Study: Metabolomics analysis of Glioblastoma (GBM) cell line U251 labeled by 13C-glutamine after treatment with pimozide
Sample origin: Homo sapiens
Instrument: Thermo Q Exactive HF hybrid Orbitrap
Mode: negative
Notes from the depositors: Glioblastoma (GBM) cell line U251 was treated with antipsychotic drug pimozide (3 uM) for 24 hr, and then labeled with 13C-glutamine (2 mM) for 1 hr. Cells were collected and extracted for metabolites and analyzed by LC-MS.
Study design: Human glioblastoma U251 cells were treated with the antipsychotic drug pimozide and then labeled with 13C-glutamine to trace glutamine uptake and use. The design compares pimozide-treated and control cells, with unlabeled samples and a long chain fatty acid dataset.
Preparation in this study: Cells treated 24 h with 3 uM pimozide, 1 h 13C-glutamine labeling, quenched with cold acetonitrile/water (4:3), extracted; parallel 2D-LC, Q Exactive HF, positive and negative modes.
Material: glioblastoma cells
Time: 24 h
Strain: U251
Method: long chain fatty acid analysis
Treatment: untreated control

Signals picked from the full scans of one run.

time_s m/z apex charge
505 248.582 3.9e5 -
506 293.176 1.7e6 1
506 248.080 1.4e6 -
506 353.198 5.4e5 1
508 237.186 4.3e5 -
509 343.213 4.3e5 1
510 273.092 9.5e5 1
512 346.261 1.1e6 1
512 332.245 1.1e6 1
513 255.197 7.1e5 1
514 249.151 5.2e5 -
515 586.347 5.2e5 1
517 229.181 4.6e5 -
520 431.185 7.0e6 1
520 448.175 8.4e5 1
520 473.219 8.4e6 1
520 459.203 7.4e6 1
520 445.200 4.9e6 1
520 421.156 7.3e5 1
520 428.185 4.2e5 1
521 456.204 4.9e5 1
523 253.181 8.1e5 -
523 271.192 3.9e5 1
524 601.324 3.8e5 1
526 429.334 4.9e5 1
526 415.318 5.6e5 1
529 526.315 7.5e5 1
530 512.300 9.7e5 1
530 251.131 5.8e5 1
531 225.150 4.5e5 -
544 241.574 1.3e6 -
544 483.152 3.0e6 1
544 505.134 4.2e5 1
545 424.248 5.2e5 1
548 333.117 7.1e5 1
549 512.300 4.5e6 1
549 526.315 3.3e6 1
549 297.153 1.2e6 1
549 242.071 4.9e5 -
549 241.073 5.0e6 -
550 247.073 5.7e5 2
550 225.150 4.3e5 1
551 243.197 6.8e5 1
552 459.202 5.2e5 1
552 468.237 4.6e5 -
552 473.218 4.4e5 1
552 390.241 4.4e5 1
553 293.176 4.9e5 -
553 381.313 4.8e5 1
557 416.302 3.9e5 1
561 536.300 1.4e6 1
561 550.315 1.0e6 1
561 273.092 5.3e5 1
562 360.258 4.2e5 1
564 297.153 1.9e6 1
564 398.267 1.2e6 -
566 538.315 1.0e6 1
566 241.181 4.7e5 1
566 552.331 7.4e5 1
568 556.326 5.1e5 1
568 570.342 4.0e5 1
568 567.258 6.1e5 1
569 469.304 4.1e5 1
570 569.274 6.9e5 1
572 538.315 5.0e5 -
573 297.171 5.3e5 1
575 297.154 2.3e6 1
575 307.159 1.8e6 -
576 315.255 5.5e5 1
577 552.331 5.2e5 1
577 538.315 7.5e5 1
578 257.176 7.2e5 1
578 498.262 7.7e5 1
578 195.140 5.2e5 1
579 285.208 4.4e5 1
579 239.068 3.8e5 1
580 450.263 1.4e6 1
580 277.181 5.7e6 -
581 243.197 9.5e5 -
582 268.098 1.6e6 1
583 278.184 1.1e6 -
583 538.315 4.9e6 1
583 552.331 3.6e6 1
584 494.739 3.8e5 2
585 197.119 4.1e5 1
586 479.338 7.6e5 1
586 493.354 7.9e5 1
586 241.181 6.9e5 1
586 450.263 4.8e5 1
586 519.150 1.1e6 1
587 499.166 9.6e5 1
587 497.168 8.1e6 -
587 498.171 2.3e6 -
588 248.080 1.3e7 2
588 249.079 1.3e6 2
588 313.181 4.6e5 1
590 538.315 2.2e6 1
590 552.330 1.8e6 1
590 763.326 5.6e5 -
590 402.323 9.8e5 1
